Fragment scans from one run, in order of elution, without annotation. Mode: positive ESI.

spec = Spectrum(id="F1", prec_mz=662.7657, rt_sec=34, mz_array=np.array([274.0907,167.0328,204.0864,197.0451,292.1028,189.1221,138.0545,186.0765,126.0536,232.0818,121.0285,179.0338,377.2004,171.0775,184.0596,275.0926,215.0564,378.2022,270.1407,288.1555,214.0747,189.0837,366.1355,168.0632,196.0609,151.0370,657.2200,198.0497,178.0506,242.0867,359.1928,348.1047,172.0668,293.1094,240.0699,205.0900]), intensity_array=np.array([100,48,44,34,29,28,27,22,22,18,17,17,16,15,15,15,14,14,13,11,10,9,9,8,8,8,8,8,8,8,7,7,7,7,7,6]))

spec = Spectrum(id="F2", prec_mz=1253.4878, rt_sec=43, mz_array=np.array([204.0866,274.0912,292.1022,495.1810,306.1658,186.0751,800.3381,509.2386,126.0546,189.0871,138.0557,496.1783,1253.4928,948.3300,657.2349,366.1400,275.0954,168.0650,167.0319,348.1033,962.3887,293.1055,510.2493,801.3408,307.1696,205.0892,288.1563,671.2986,215.0543,367.1495,352.1230,949.3309,197.0474,144.0654,963.3980,121.0283]), intensity_array=np.array([100,73,49,42,41,28,26,23,18,17,15,14,13,13,12,12,12,12,11,9,9,7,6,6,6,6,6,5,5,5,5,5,5,4,4,4]))

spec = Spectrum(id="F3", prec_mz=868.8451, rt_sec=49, mz_array=np.array([274.0910,292.1019,573.2455,789.3625,555.2411,197.0446,204.0877,217.1186,167.0324,275.0944,179.0337,256.0823,186.0757,574.2522,126.0556,366.1360,622.0331,603.3020,215.0551,121.0273,199.1093,232.0812,387.1825,790.3628,166.0474,318.1725,351.1599,369.1608,214.0674,537.2318,182.0472,385.1743,103.0359,538.2218,196.0580,184.0625]), intensity_array=np.array([100,41,31,28,24,22,21,19,17,14,13,13,12,11,11,10,10,10,10,10,8,8,8,8,8,7,7,7,7,7,6,6,6,6,6,5]))

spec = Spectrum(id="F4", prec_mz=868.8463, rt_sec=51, mz_array=np.array([274.0915,789.3552,573.2490,292.0995,555.2410,256.0836,204.0884,197.0455,167.0327,603.2993,217.1171,196.0572,275.0948,138.0550,293.1071,232.0822,790.3628,215.0545,126.0541,238.0694,168.0681,556.2386,385.1746,121.0273,199.1085,537.2283,179.0331,214.0715,250.1161,495.1740,574.2551,318.1616,178.0519,186.0729,538.2342,257.0918]), intensity_array=np.array([100,42,36,33,28,24,24,21,21,19,17,13,13,11,11,10,10,10,9,9,9,9,8,8,8,7,7,7,7,6,6,6,6,6,6,5]))

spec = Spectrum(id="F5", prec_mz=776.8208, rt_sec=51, mz_array=np.array([274.0924,605.3156,204.0863,292.1034,516.2639,138.0542,167.0331,197.0439,186.0782,498.2536,126.0564,270.1498,179.0318,121.0297,275.0939,229.1164,399.1842,214.0709,168.0654,166.0485,184.0594,256.0746,606.3212,215.0524,499.2639,377.1985,372.1916,328.1918,238.0722,488.2693,274.0516,401.1826,418.1868,198.0505,201.1299,417.1927]), intensity_array=np.array([100,39,37,29,26,23,22,21,19,15,15,14,14,14,14,12,12,12,12,12,10,10,10,9,9,9,9,8,8,8,7,7,7,7,7,7]))

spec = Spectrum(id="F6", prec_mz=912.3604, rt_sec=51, mz_array=np.array([274.0914,660.2829,292.1004,876.3948,642.2759,275.0963,197.0455,204.0860,186.0767,167.0329,217.1200,877.3983,215.0524,168.0677,661.2892,603.2978,624.2702,138.0568,256.0812,541.2258,121.0277,351.1631,495.1743,180.0376,199.1111,625.2653,643.2692,444.1718,179.0310,151.0358,303.1645,173.0717,318.1726,559.2460,126.0543,144.0628]), intensity_array=np.array([100,34,34,33,22,21,19,18,15,15,15,12,10,10,10,9,9,8,7,7,7,7,7,6,6,6,6,6,6,5,5,5,5,5,5,5]))

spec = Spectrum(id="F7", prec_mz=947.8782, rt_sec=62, mz_array=np.array([274.0919,292.1022,204.0862,731.3198,186.0776,138.0528,167.0349,232.0842,197.0447,256.0836,196.0616,168.0663,151.0373,215.0551,205.0917,126.0545,713.3099,703.3312,171.1098,369.1796,233.1517,179.0352,275.0916,367.1559,166.0551,366.1307,467.1644,516.2069,546.2020,603.2996,387.1943,631.2784,543.2383,197.0108,214.1032,574.0343]), intensity_array=np.array([100,52,45,38,34,33,29,28,26,25,24,23,21,18,16,15,15,14,13,13,12,12,12,12,12,12,12,12,12,11,11,11,11,10,10,10]))

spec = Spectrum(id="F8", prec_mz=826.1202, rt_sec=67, mz_array=np.array([622.0278,188.0711,623.0320,205.0976,189.0734,146.0565,477.9890,204.0885]), intensity_array=np.array([100,58,17,12,8,8,5,4]))

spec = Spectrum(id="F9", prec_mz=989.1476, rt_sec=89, mz_array=np.array([324.1363,307.1103,368.1262,175.0858,325.1393,191.0846,174.0586,160.0437,279.1139,369.1263,326.1359,308.1140,151.0836,189.0690,289.1022,278.1313,306.1253,192.0685,106.0642,209.0903,261.1027,280.1161]), intensity_array=np.array([100,40,26,25,20,13,12,12,10,9,7,7,6,6,6,6,6,5,5,5,5,4]))

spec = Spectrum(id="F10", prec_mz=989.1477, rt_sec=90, mz_array=np.array([324.1362,307.1106,368.1255,174.0572,325.1389,175.0866,279.1169,106.0645,369.1284,308.1123,191.0846,209.0914,151.0873,160.0439,326.1385,278.1311,189.0676,147.0890,261.1065,280.1194,370.1272]), intensity_array=np.array([100,45,27,22,18,18,14,12,11,9,9,9,9,9,7,5,5,5,4,4,4]))

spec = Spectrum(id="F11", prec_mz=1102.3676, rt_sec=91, mz_array=np.array([324.1366,368.1263,369.1296,307.1109,325.1393,326.1343,209.0915,204.0877,370.1242,308.1152]), intensity_array=np.array([100,75,19,19,16,8,6,4,4,4]))

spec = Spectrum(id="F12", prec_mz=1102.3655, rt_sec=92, mz_array=np.array([324.1373,368.1265,325.1397,369.1290,307.1111,209.0911,370.1251,175.0860,326.1381,174.0607,160.0436,308.1108]), intensity_array=np.array([100,84,20,18,18,8,7,7,7,6,5,5]))

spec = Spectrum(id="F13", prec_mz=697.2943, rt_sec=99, mz_array=np.array([274.0921,204.0871,167.0341,292.1021,186.0767,197.0445,228.1333,428.2467,449.2049,275.0942,121.0271,179.0345,126.0538,215.0555,446.2578,138.0543,256.0814,219.1333,316.1319,495.1807,214.0678,168.0664,247.1116,185.0934,333.1768,182.0422,293.1046,172.0574,196.0599,151.0409,203.1023,144.0641,329.1811,447.2642,201.1236,187.1446]), intensity_array=np.array([100,38,36,25,21,20,19,18,17,16,16,15,14,13,13,13,12,12,12,12,11,10,10,9,9,8,8,8,7,7,7,7,7,6,6,6]))

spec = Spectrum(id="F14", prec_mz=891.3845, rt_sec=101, mz_array=np.array([204.0871,472.2406,186.0770,138.0547,759.3844,126.0537,366.1404,324.1370,168.0649,368.1254,473.2471,213.1220,307.1075,559.2752,274.0938,205.0927,684.3644,144.1029,333.0905,292.1008,760.3861,560.2697,144.0615,279.1125,174.0569,513.1962,724.3581,187.0802,524.2192,160.0417,262.0909,449.2052,121.0295,100.1146,325.1014,384.2041]), intensity_array=np.array([100,77,65,43,38,35,31,28,23,20,19,19,18,15,15,14,13,13,13,13,12,11,11,10,10,10,10,9,9,9,9,8,8,8,8,8]))

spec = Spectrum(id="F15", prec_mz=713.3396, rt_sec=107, mz_array=np.array([274.0918,656.3594,204.0866,126.0540,186.0762,167.0339,211.1442,197.0443,292.1016,256.0828,138.0550,559.3068,215.0546,275.0950,183.1489,144.0656,214.0700,168.0643,179.0334,657.3637,308.1969,121.0278,196.0602,391.2340,409.2436,522.3240,238.0711,182.0444,232.0816,421.2812,230.1134,366.1374,537.3068,172.0605,166.0482,658.3608]), intensity_array=np.array([100,45,44,40,36,32,28,27,27,17,17,16,16,15,15,14,14,13,12,12,12,12,10,9,9,9,8,8,8,8,8,6,6,6,6,6]))

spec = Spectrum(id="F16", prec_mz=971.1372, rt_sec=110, mz_array=np.array([622.0279,350.1161,106.0649,192.0479,160.0426,623.0307,174.0544,351.1187,333.0888]), intensity_array=np.array([100,29,23,20,16,15,15,6,5]))

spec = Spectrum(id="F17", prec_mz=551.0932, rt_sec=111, mz_array=np.array([106.0648,333.0897,312.1002,160.0426,191.0814,249.0689,259.0705,201.0655,295.0741,277.0640,267.0796,278.0477,146.0600,174.0549,313.1023,334.0925,173.0704,238.0528,213.0651,114.0383,175.0856,294.0927,192.0834,287.0846,241.0616,107.0683,118.0641,215.0788,250.0720,222.0602,202.0694,161.0423,471.1382,260.0747,210.0586,289.0999]), intensity_array=np.array([100,92,79,70,65,37,37,34,31,31,25,24,21,18,15,14,13,13,13,11,11,10,10,10,8,8,7,7,7,7,7,7,6,6,6,6]))

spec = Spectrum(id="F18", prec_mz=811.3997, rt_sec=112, mz_array=np.array([274.0912,204.0866,126.0547,186.0759,215.1395,197.0441,167.0340,292.1020,751.4329,121.0283,144.0654,138.0547,211.1435,215.0535,179.0361,183.1497,752.4393,256.0814,275.0952,168.0655,308.1960,650.3859,733.4261,205.0909,495.1764,366.1395,232.0811,409.2434,196.0602,172.0604,151.0395,620.3403,214.0710,238.0700,734.4288,127.0580]), intensity_array=np.array([100,61,39,38,28,24,24,23,21,18,15,15,14,13,12,12,12,11,11,9,8,8,8,7,7,7,7,7,6,6,6,6,5,5,5,5]))

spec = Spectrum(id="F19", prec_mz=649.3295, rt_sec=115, mz_array=np.array([319.1429,649.3256,213.1219,160.0438,120.0808,157.0967,271.1404,172.0717,214.1199,314.1708,647.3391,328.1638,286.1401,632.3016,215.1367,223.1086,325.1876,370.2065,373.1862,177.1033,353.1826,427.2330,410.2027,557.2755,430.2084,235.1092,211.1445,129.1045,377.1473,231.1461,274.1147,447.2349,205.1022,475.2363,376.1603,320.1434]), intensity_array=np.array([100,95,89,87,82,81,78,77,55,54,53,50,49,45,45,45,45,44,43,42,42,39,38,37,37,36,35,34,34,33,33,33,32,32,31,30]))

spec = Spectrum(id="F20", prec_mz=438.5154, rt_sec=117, mz_array=np.array([147.0441,204.1016,292.2015,275.1743,160.0422,221.1290,148.0468,205.1055,106.0654,119.0488,333.0899,201.0662,259.0725,293.2029,114.0362,110.0712,173.0722,146.0589,276.1780,203.1171,236.0914,146.1650,187.0534,213.0659]), intensity_array=np.array([100,88,42,23,17,13,11,11,11,11,11,9,8,6,6,6,6,6,5,5,5,5,5,5]))

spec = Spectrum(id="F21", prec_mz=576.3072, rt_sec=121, mz_array=np.array([223.1547,251.1498,211.1438,183.1494,110.0710,160.0416,178.1337,201.1249,171.1503,199.1434,326.2062,116.0693,314.1702,224.1590,252.1520,191.0834,229.1185,229.1547,184.1531,212.1470,106.0653,138.0670,150.0588,327.2064,206.1301,207.1147,315.1725,433.2928,439.2843,209.1325,202.1194,172.1527,234.1241,462.2926,125.0728,86.0883]), intensity_array=np.array([100,81,73,68,58,56,37,35,32,32,31,25,25,21,20,19,17,17,17,12,11,11,11,11,10,10,9,9,9,9,9,9,9,8,8,8]))

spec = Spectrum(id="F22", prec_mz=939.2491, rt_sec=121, mz_array=np.array([160.0423,631.1602,441.0874,333.0890,431.1038,191.0811,350.1154,790.1954,201.0663,298.0523,241.0327,632.1640,641.1446,498.1143,780.2129,621.1751,939.2457,633.1569,442.0925,791.2031,320.0683,432.1060,259.0730,334.1147,642.1523,395.0796,106.0648,306.1242,423.0756,146.0617,322.0861,378.1971,457.0757,195.0271,590.1366,312.0986]), intensity_array=np.array([100,61,43,43,40,35,31,30,19,18,18,18,16,14,14,13,13,11,11,10,10,10,9,8,8,8,8,8,7,7,7,7,7,7,7,6]))

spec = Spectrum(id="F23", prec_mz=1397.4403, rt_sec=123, mz_array=np.array([160.0420,350.1151,351.1171,162.0383,478.2657,462.2663,863.3938,480.2677,479.2579,114.0374,498.2811,191.0844,514.2761,463.2682,352.1135,496.2620,273.0808,865.3995,168.0641,536.2512,301.1129,515.2859,477.1611,204.0842,516.3006,552.2158,939.2503,366.1328,274.0918,520.2577,447.2213,499.2618,783.8427,1027.4747,106.0643,126.0574]), intensity_array=np.array([100,72,29,20,20,17,16,16,14,14,14,12,12,10,10,10,9,9,9,9,8,8,7,7,7,7,7,7,6,6,6,6,6,6,6,6]))

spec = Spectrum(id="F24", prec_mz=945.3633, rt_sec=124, mz_array=np.array([160.0421,350.1168,462.2657,480.2747,463.2693,498.2856,337.2490,464.2668,191.0801,351.1162,161.0462,481.2766,499.2915,114.0375,516.2974,162.0374,460.2433,319.2368,227.1839,478.2477]), intensity_array=np.array([100,61,54,29,23,17,11,10,10,9,8,7,6,6,6,5,5,5,4,4]))

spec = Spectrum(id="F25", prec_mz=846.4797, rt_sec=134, mz_array=np.array([462.2661,337.2516,463.2687,480.2761,267.1732,498.2856,464.2708,319.2396,481.2776,331.1891,338.2553,126.0230,499.2908,227.1424]), intensity_array=np.array([100,30,29,28,14,9,9,8,7,7,6,6,5,4]))

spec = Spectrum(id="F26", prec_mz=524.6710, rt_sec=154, mz_array=np.array([160.0427,333.0898,106.0650,114.0365,201.0656,259.0704,173.0709,213.0653,191.0821,217.0636,334.0903,163.0858,200.0387,115.0400,208.1083,287.0843,241.0591,161.0447,146.0595,185.0702,260.0737,174.0575,279.1126,381.1531,116.0336,162.0402,165.0909,335.0884,202.0685]), intensity_array=np.array([100,42,35,30,27,23,19,14,13,12,10,9,7,7,7,7,7,6,5,5,5,5,5,5,4,4,4,4,4]))

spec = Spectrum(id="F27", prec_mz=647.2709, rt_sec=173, mz_array=np.array([299.1388,647.2695,300.1415,443.1780,255.1135,327.1322,441.1646,301.1190,190.0863,115.0391,413.1699,329.1475,205.0980,271.1075,411.1552,286.1275,285.1218]), intensity_array=np.array([100,29,23,15,13,12,11,10,8,7,7,6,6,6,5,5,4]))

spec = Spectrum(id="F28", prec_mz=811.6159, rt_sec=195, mz_array=np.array([494.3229,184.0736,495.3253,104.1070,476.3125,185.0773,496.3267]), intensity_array=np.array([100,85,31,26,12,6,5]))

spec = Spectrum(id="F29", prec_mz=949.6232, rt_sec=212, mz_array=np.array([496.3395,184.0732,497.3424,104.1069,478.3271]), intensity_array=np.array([100,28,25,11,6]))

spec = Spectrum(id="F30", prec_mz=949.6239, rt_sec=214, mz_array=np.array([496.3395,184.0736,497.3427,104.1069,478.3285,498.3444]), intensity_array=np.array([100,28,24,12,6,4]))

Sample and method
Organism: Mus musculus
Instrument: impact
Genotype: ApoE knockout
Material: feces
Study: ApoE-Knockout Mice Hypoxia Antibiotics
Accession: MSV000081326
